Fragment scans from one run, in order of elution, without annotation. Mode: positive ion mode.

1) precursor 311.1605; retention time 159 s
86.0966 / 488
112.0758 / 243
124.0760 / 418
138.0552 / 1072
156.0658 / 386
179.1183 / 3525
204.1016 / 316
215.1192 / 502
247.1458 / 280
248.0921 / 323
248.1287 / 316
249.1245 / 227
249.1602 / 2553
265.1202 / 367
265.1541 / 329
275.1040 / 303
275.1389 / 1947
293.1132 / 1279
293.1498 / 2420
294.0971 / 437
294.1342 / 391
311.1607 / 9999

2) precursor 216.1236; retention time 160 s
83.0494 / 632
86.0603 / 1065
87.0807 / 3318
97.0650 / 3012
98.0602 / 873
100.0759 / 1529
111.0807 / 2201
112.0760 / 674
124.0759 / 1656
125.0600 / 5331
128.0706 / 1191
129.0912 / 630
139.0756 / 3903
142.0865 / 2688
156.1025 / 920
157.0863 / 9999
170.0812 / 1289
184.0962 / 848
198.0554 / 1034
198.1129 / 901
198.1486 / 1424
216.1228 / 4526

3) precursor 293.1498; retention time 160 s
125.0601 / 158
157.0862 / 591
216.1236 / 305
219.1506 / 298
231.1508 / 157
233.0935 / 232
247.1106 / 220
247.1448 / 1417
257.1304 / 225
261.1236 / 177
275.1039 / 322
275.1392 / 3623
293.1505 / 9999

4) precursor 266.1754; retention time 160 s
174.0918 / 122
178.0862 / 283
192.1011 / 133
202.0848 / 132
202.1226 / 340
206.0808 / 171
206.1167 / 153
220.0972 / 291
220.1336 / 260
221.1284 / 132
230.1198 / 157
234.0752 / 152
234.1116 / 146
248.0901 / 543
248.1290 / 2968
248.1660 / 348
249.1230 / 199
252.0856 / 194
266.1755 / 9999

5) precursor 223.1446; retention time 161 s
120.0445 / 851
164.0708 / 9999
205.1349 / 709
223.1445 / 4045

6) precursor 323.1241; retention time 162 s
122.0604 / 378
145.1016 / 330
166.0865 / 1607
187.0873 / 2232
244.0971 / 374
255.0767 / 1722
258.0639 / 428
259.1062 / 379
261.1259 / 521
263.1037 / 575
273.0874 / 2766
277.1180 / 1026
277.1535 / 448
287.1031 / 2398
287.1365 / 457
291.0981 / 6761
291.1334 / 955
305.1130 / 3804
305.1494 / 2284
306.1012 / 361
306.1329 / 486
323.1237 / 9999

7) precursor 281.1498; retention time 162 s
109.0651 / 157
120.0810 / 384
123.0796 / 172
124.0757 / 198
147.0918 / 976
165.1027 / 409
176.1073 / 153
195.1133 / 264
217.0875 / 147
218.0811 / 142
218.1173 / 205
219.1498 / 146
231.1131 / 210
235.1111 / 338
235.1451 / 341
245.1296 / 779
246.1119 / 186
249.1235 / 257
263.1044 / 535
263.1395 / 2602
264.1226 / 357
281.1505 / 9999

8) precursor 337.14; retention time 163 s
85.0651 / 393
95.0493 / 389
99.0443 / 416
145.1017 / 436
232.0980 / 401
248.1288 / 434
273.1195 / 888
274.1078 / 562
275.1396 / 543
277.1182 / 938
287.1018 / 445
291.0963 / 396
291.1336 / 1266
293.1492 / 508
301.1157 / 918
305.1133 / 917
305.1500 / 582
319.0905 / 513
319.1289 / 3912
319.1660 / 997
320.1118 / 705
337.1400 / 9999

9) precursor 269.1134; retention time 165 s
149.0712 / 9999
150.0791 / 428
151.0868 / 452
163.0869 / 806
191.0818 / 5112
197.0925 / 524
209.0926 / 1351
251.1033 / 476

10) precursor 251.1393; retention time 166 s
94.0650 / 200
101.0595 / 188
107.0852 / 191
120.0806 / 220
122.0602 / 1155
139.0865 / 409
140.0708 / 3630
145.1011 / 187
149.0712 / 2126
191.0830 / 494
191.1049 / 189
205.1340 / 252
206.1182 / 683
207.1127 / 243
215.0812 / 374
215.1186 / 2174
219.0949 / 370
219.1137 / 195
233.0922 / 1444
233.1280 / 2981
234.1127 / 1180
251.1386 / 9999

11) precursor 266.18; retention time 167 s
97.0288 / 471
174.0907 / 421
178.0859 / 585
192.1016 / 512
202.0869 / 580
202.1227 / 939
206.1164 / 579
220.0973 / 833
220.1332 / 1068
230.0811 / 481
230.0985 / 653
230.1180 / 510
234.1118 / 558
248.0902 / 1862
248.1291 / 9999
248.1645 / 476
249.0870 / 550
249.1231 / 469

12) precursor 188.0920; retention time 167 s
82.0290 / 490
86.0603 / 1931
96.0445 / 1816
114.0552 / 4287
128.0708 / 9999
142.0501 / 432
142.0865 / 954
146.0814 / 8319
156.0657 / 3747
188.0925 / 895

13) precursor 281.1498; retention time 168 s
120.0807 / 111
147.0919 / 2502
165.1026 / 280
217.1366 / 115
218.1182 / 127
235.1450 / 184
245.1284 / 190
249.1249 / 132
263.1049 / 175
263.1393 / 1335
264.1229 / 217
281.1500 / 9999

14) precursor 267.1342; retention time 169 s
203.1185 / 739
221.1295 / 743
231.1134 / 3105
249.1238 / 6127
250.1073 / 428
267.1339 / 9999

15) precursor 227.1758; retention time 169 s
83.0858 / 429
100.1122 / 9999
209.1652 / 3091
227.1758 / 4506

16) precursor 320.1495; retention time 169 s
96.0808 / 267
202.1230 / 803
202.1590 / 422
230.1542 / 6171
240.1388 / 466
246.1492 / 1172
258.1492 / 2344
276.1595 / 996
302.1099 / 300
302.1408 / 324
302.1754 / 270
320.1495 / 9999

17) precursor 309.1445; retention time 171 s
85.0286 / 499
120.0811 / 432
123.0794 / 644
124.0758 / 349
133.1015 / 404
157.1016 / 376
168.0657 / 500
193.0981 / 928
231.1164 / 342
245.1278 / 405
246.1132 / 497
259.1079 / 515
263.1393 / 602
264.1228 / 407
265.1552 / 517
273.1236 / 1293
274.1075 / 475
277.1187 / 870
291.0978 / 633
291.1337 / 3676
292.1189 / 861
309.1447 / 9999

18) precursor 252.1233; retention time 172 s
105.0700 / 3059
188.1070 / 623
206.1178 / 1260
216.1022 / 2666
216.1217 / 893
220.0972 / 467
234.0794 / 492
234.1127 / 9999
234.1507 / 470
252.1234 / 4704

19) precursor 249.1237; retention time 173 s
152.0708 / 817
189.1036 / 512
203.1196 / 698
216.0898 / 680
231.0761 / 579
231.1133 / 9999
249.1239 / 5961

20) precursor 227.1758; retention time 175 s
83.0858 / 414
100.1122 / 9999
209.1653 / 3232
227.1758 / 4709

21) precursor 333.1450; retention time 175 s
241.0978 / 850
242.1053 / 879
273.1238 / 739
301.1183 / 9999
315.1335 / 631
333.1449 / 6230

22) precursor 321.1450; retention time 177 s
83.0494 / 361
99.0441 / 273
125.0595 / 383
135.0804 / 339
181.0865 / 629
193.0852 / 375
231.1145 / 388
243.1126 / 299
257.1260 / 314
259.1440 / 312
261.1232 / 435
271.1084 / 380
275.1025 / 392
275.1376 / 542
277.1548 / 371
285.1223 / 298
289.1183 / 3523
303.0962 / 492
303.1345 / 2059
303.1694 / 474
304.1186 / 324
321.1453 / 9999

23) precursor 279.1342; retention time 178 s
95.0493 / 745
97.0649 / 227
139.0757 / 270
149.0241 / 275
174.0794 / 264
175.0873 / 255
187.0879 / 251
201.1052 / 218
217.1347 / 389
219.1161 / 300
229.0977 / 781
233.1305 / 555
234.1132 / 221
235.1449 / 332
243.1135 / 452
247.1085 / 551
248.1165 / 367
261.0886 / 278
261.1239 / 3654
261.1602 / 627
262.1064 / 235
279.1348 / 9999

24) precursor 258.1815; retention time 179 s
79.0545 / 115
81.0701 / 827
85.0650 / 164
95.0606 / 120
97.0762 / 1426
98.0603 / 139
105.0700 / 157
109.0650 / 238
119.0858 / 156
121.1014 / 165
127.0752 / 137
137.0962 / 133
145.1009 / 163
163.1118 / 154
180.1384 / 211
184.1332 / 168
198.1492 / 630
205.1350 / 227
222.1613 / 225
223.1445 / 2624
240.1714 / 1968
258.1818 / 9999

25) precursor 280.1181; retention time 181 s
87.0443 / 667
95.0856 / 596
109.1015 / 525
113.0597 / 628
141.0913 / 1816
147.0916 / 556
165.1028 / 789
188.0707 / 1019
189.0782 / 766
202.0861 / 705
209.1176 / 1700
216.1020 / 666
227.1281 / 1308
230.0812 / 591
234.1115 / 564
244.0961 / 513
245.1389 / 587
248.0920 / 9999
262.1078 / 2595
262.1445 / 735
262.1824 / 632
280.1183 / 9372

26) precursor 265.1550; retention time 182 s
120.0810 / 315
138.1026 / 337
203.1187 / 291
219.1500 / 1418
247.1118 / 674
247.1445 / 5712
265.1548 / 9999

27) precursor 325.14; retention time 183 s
108.0809 / 1085
124.0759 / 1538
136.0760 / 9999
153.1025 / 5781
155.0708 / 1566
173.0965 / 1113
190.1231 / 934
201.0907 / 634
218.1180 / 2193
247.1454 / 713
250.1440 / 1422
262.1082 / 1026
278.1390 / 4362
279.1331 / 934
280.1179 / 896
289.1144 / 656
293.1137 / 1023
293.1503 / 669
307.1282 / 2455
307.1657 / 1450
308.1136 / 1157
325.1393 / 4406

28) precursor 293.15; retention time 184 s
120.0810 / 150
122.0599 / 156
124.0761 / 163
136.0759 / 152
145.1015 / 177
162.0916 / 595
208.1206 / 207
219.0708 / 390
220.1186 / 200
233.1311 / 191
243.1127 / 149
247.1082 / 173
247.1451 / 406
248.1280 / 194
249.1604 / 199
257.1283 / 202
261.1240 / 752
275.0656 / 195
275.1029 / 546
275.1393 / 1941
276.1234 / 227
293.1505 / 9999

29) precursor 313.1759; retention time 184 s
99.0443 / 541
135.0920 / 421
136.0999 / 559
137.1075 / 2739
149.1075 / 1942
161.1077 / 3337
173.1081 / 797
179.1184 / 1432
191.1188 / 1048
199.1243 / 471
250.1084 / 335
253.1555 / 933
267.1345 / 394
268.1185 / 312
271.1656 / 1417
277.1116 / 311
277.1550 / 675
278.1035 / 334
295.1289 / 544
295.1649 / 3703
296.1108 / 435
313.1768 / 9999

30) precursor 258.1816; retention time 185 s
81.0702 / 712
85.0651 / 241
95.0605 / 150
97.0762 / 1490
98.0603 / 186
99.0805 / 207
105.0701 / 144
109.0650 / 261
119.0857 / 160
121.1013 / 192
123.0805 / 147
127.0755 / 221
145.1014 / 207
163.1119 / 152
180.1387 / 258
198.1492 / 654
205.1342 / 254
222.1614 / 224
223.1447 / 2761
240.1713 / 2588
241.1065 / 149
258.1817 / 9999

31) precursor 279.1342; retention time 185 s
85.0649 / 544
119.0856 / 241
124.0759 / 222
149.0240 / 368
173.0718 / 583
173.0958 / 216
176.1076 / 260
207.0768 / 479
215.0823 / 266
216.1030 / 244
219.1160 / 514
233.1310 / 584
234.1127 / 297
235.1444 / 299
243.1153 / 426
247.1082 / 687
248.1159 / 2607
261.0940 / 652
261.1240 / 2151
261.1595 / 579
262.1071 / 466
279.1347 / 9999

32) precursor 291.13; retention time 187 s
75.0444 / 1099
95.0492 / 412
176.1076 / 452
202.1226 / 469
216.0888 / 513
231.0764 / 626
231.1134 / 9999
245.0943 / 907
245.1303 / 1376
245.1663 / 608
246.1126 / 484
247.1440 / 499
259.1081 / 5469
273.1235 / 2868
273.1600 / 2367
274.1047 / 477

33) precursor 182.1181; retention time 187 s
164.1073 / 9999
182.1177 / 4860

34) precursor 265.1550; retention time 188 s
124.0760 / 193
159.0808 / 199
162.0918 / 223
180.1260 / 261
201.1416 / 233
203.1549 / 300
205.1009 / 219
206.0813 / 192
219.1518 / 589
220.0967 / 234
229.1345 / 1755
233.0924 / 304
233.1294 / 198
247.1099 / 691
247.1444 / 4650
265.1554 / 9999

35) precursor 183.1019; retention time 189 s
79.0545 / 562
81.0702 / 1693
93.0700 / 3872
95.0493 / 842
95.0857 / 3820
97.0650 / 4660
99.0442 / 9999
105.0700 / 605
109.0650 / 984
109.1014 / 1648
113.9638 / 574
119.0857 / 2378
123.0443 / 663
123.0806 / 6440
125.0599 / 9569
127.0755 / 1965
137.0963 / 6352
141.0911 / 1456
147.0806 / 2612
155.1068 / 2837
165.0913 / 8388
183.1015 / 6376

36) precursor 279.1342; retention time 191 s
147.0919 / 9999
261.1244 / 812
279.1345 / 2759

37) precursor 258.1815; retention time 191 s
81.0701 / 747
85.0651 / 189
93.0701 / 168
97.0762 / 1341
98.0602 / 157
105.0702 / 172
109.0649 / 399
116.0709 / 201
119.0857 / 153
121.1015 / 195
138.0912 / 181
145.1014 / 219
163.1114 / 180
180.1386 / 233
198.1490 / 625
205.1347 / 198
222.1626 / 198
223.1447 / 2431
240.1218 / 155
240.1715 / 1822
241.1068 / 215
258.1817 / 9999

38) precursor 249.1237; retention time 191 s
93.0700 / 174
113.0599 / 374
123.0805 / 287
141.0546 / 227
146.0606 / 304
147.0807 / 163
157.1015 / 172
161.0963 / 195
162.0914 / 526
177.1031 / 290
185.1077 / 1335
189.0911 / 175
203.1249 / 219
204.1026 / 207
213.1031 / 417
217.0989 / 242
221.1297 / 242
231.0761 / 426
231.1134 / 3759
231.1512 / 226
232.0974 / 165
249.1246 / 9999

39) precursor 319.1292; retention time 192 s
227.1199 / 274
255.1138 / 411
257.0929 / 153
270.1001 / 710
272.1159 / 393
273.1238 / 536
275.1028 / 296
275.1391 / 614
283.1078 / 905
287.1387 / 181
301.1180 / 3405
319.1290 / 9999

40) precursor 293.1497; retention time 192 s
91.0543 / 234
95.0493 / 215
122.0601 / 196
124.0759 / 247
136.0758 / 410
147.0921 / 181
187.1100 / 181
206.1055 / 339
216.1023 / 248
217.0980 / 570
231.1494 / 470
233.1284 / 184
243.1130 / 376
244.0966 / 220
247.1064 / 275
247.1468 / 327
261.0898 / 210
261.1237 / 826
275.1031 / 538
275.1393 / 2308
276.1239 / 404
293.1505 / 9999

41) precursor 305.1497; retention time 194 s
245.1290 / 3474
255.1125 / 647
273.1235 / 8256
287.1021 / 459
287.1389 / 933
305.1502 / 9999

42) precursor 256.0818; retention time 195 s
175.0969 / 447
182.0451 / 404
194.0451 / 609
195.0529 / 1570
197.0685 / 854
210.0764 / 9999
256.0818 / 3176

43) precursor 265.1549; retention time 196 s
105.0702 / 216
107.0858 / 179
145.1014 / 178
159.0803 / 219
173.0960 / 204
176.1075 / 194
177.0906 / 177
179.1183 / 799
201.1405 / 317
205.0863 / 180
219.1148 / 223
219.1515 / 413
220.0972 / 245
220.1333 / 178
229.1341 / 3227
233.1295 / 233
247.0681 / 193
247.1085 / 622
247.1444 / 2451
248.0906 / 292
248.1307 / 195
265.1554 / 9999

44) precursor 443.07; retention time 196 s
185.0925 / 5024
186.1004 / 949
198.9617 / 4514
230.0903 / 892
244.1060 / 2474
245.1136 / 9999
315.1548 / 576
443.0676 / 3093

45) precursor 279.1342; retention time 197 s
147.0919 / 9999
203.1182 / 515
247.1080 / 1100
279.1341 / 1152

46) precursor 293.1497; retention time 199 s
85.0286 / 268
99.0446 / 236
124.0758 / 193
130.0867 / 224
158.0604 / 351
161.1080 / 207
215.1216 / 209
216.1263 / 230
229.1339 / 182
230.1182 / 189
233.1308 / 284
243.1135 / 396
244.0973 / 202
247.1073 / 185
247.1465 / 387
248.1285 / 402
257.1294 / 481
261.1237 / 743
275.1049 / 364
275.1392 / 3796
276.1237 / 297
293.1505 / 9999

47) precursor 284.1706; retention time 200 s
89.0598 / 1725
117.0547 / 9999
133.0861 / 1583
161.0811 / 569
267.1441 / 1819

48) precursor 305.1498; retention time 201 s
115.0755 / 568
244.1205 / 956
245.1293 / 1312
273.1235 / 9999
287.1388 / 834
305.1504 / 7284

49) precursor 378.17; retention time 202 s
112.0758 / 779
280.1910 / 9999

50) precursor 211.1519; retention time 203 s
79.0545 / 224
81.0702 / 890
83.0857 / 125
87.0265 / 231
93.0701 / 409
95.0857 / 1086
99.0265 / 173
101.0422 / 1003
107.0857 / 660
109.1014 / 391
111.1170 / 202
113.0420 / 137
115.0578 / 561
121.1013 / 878
127.0578 / 229
129.0734 / 898
135.1169 / 320
137.1327 / 151
141.0734 / 742
155.0892 / 368
177.1641 / 483
211.1519 / 9999

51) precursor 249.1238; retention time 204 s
175.0872 / 510
188.1076 / 1431
189.1028 / 1820
190.1103 / 1694
203.1183 / 6445
205.1340 / 817
214.0867 / 562
217.0985 / 462
231.1135 / 1911
249.1240 / 9999

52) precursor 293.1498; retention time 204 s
150.0916 / 381
203.1186 / 890
229.1346 / 877
233.1299 / 474
247.1451 / 700
249.1237 / 658
258.1128 / 547
261.1236 / 612
275.1392 / 9394
276.1227 / 580
293.1499 / 9999

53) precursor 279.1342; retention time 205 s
105.0702 / 459
119.0859 / 423
131.0856 / 473
137.0601 / 416
145.1017 / 545
147.0921 / 753
149.0238 / 728
159.1169 / 448
163.0869 / 1653
173.0955 / 679
215.1077 / 497
216.1025 / 634
230.0816 / 3222
233.1296 / 753
234.1116 / 576
247.1086 / 2077
247.1442 / 1147
248.0921 / 5768
261.1245 / 2577
261.1599 / 1764
262.1071 / 660
279.1346 / 9999

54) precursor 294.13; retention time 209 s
216.1019 / 416
230.1180 / 2118
248.1277 / 1174
258.1120 / 660
262.1068 / 636
276.1227 / 9999
294.1335 / 6928

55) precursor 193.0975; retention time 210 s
120.0446 / 433
123.0917 / 539
124.0759 / 1007
136.0633 / 9999
151.0869 / 9013
152.0708 / 1564
161.0712 / 2047
175.0877 / 511
178.0739 / 1496
193.0979 / 7021

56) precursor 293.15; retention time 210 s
229.1362 / 383
231.1499 / 494
233.1318 / 273
247.1450 / 1379
248.1283 / 210
249.1602 / 473
257.1293 / 665
261.0876 / 232
261.1238 / 962
275.1049 / 234
275.1394 / 5102
276.1240 / 253
293.1503 / 9999

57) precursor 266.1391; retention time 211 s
85.0286 / 673
99.0443 / 309
172.0686 / 482
176.1064 / 264
188.1074 / 325
194.1177 / 1102
202.1227 / 675
206.0820 / 322
206.1181 / 341
220.1335 / 436
222.1139 / 367
230.1178 / 2910
234.0768 / 431
234.1126 / 586
248.0917 / 954
248.1282 / 6498
248.1648 / 283
266.1389 / 9999

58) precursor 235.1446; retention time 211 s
124.0760 / 412
175.1240 / 528
189.1397 / 421
202.1099 / 410
203.1182 / 9872
217.1342 / 5566
235.1448 / 9999

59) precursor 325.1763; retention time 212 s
124.0759 / 191
171.0900 / 143
179.1182 / 377
182.1178 / 100
197.0928 / 105
235.1451 / 115
251.1393 / 2424
263.1758 / 317
266.1627 / 2091
279.1328 / 144
289.1543 / 212
293.1136 / 150
295.1288 / 192
307.1269 / 220
307.1653 / 228
310.1523 / 1737
325.1763 / 9999

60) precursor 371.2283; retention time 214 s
87.0442 / 445
89.0598 / 9999
133.0861 / 5722
177.1124 / 1219

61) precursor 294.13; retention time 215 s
230.1180 / 1994
248.1281 / 1187
276.1230 / 9999
294.1337 / 7377

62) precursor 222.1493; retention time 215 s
79.0545 / 244
80.0498 / 223
82.0654 / 181
99.0442 / 557
105.0701 / 189
106.0653 / 540
108.0810 / 1389
110.0964 / 202
122.0967 / 688
124.1123 / 169
133.0651 / 172
150.0917 / 2602
176.1068 / 195
176.1436 / 648
179.1068 / 733
190.0866 / 175
194.1179 / 603
194.1541 / 501
204.1013 / 255
204.1388 / 2427
205.1228 / 231
222.1494 / 9999

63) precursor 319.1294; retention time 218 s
270.1003 / 1272
272.1160 / 556
273.1242 / 454
283.1081 / 718
301.1185 / 9999
319.1296 / 2656

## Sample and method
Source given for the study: environmental samples
Instrument: Q Exactive
Run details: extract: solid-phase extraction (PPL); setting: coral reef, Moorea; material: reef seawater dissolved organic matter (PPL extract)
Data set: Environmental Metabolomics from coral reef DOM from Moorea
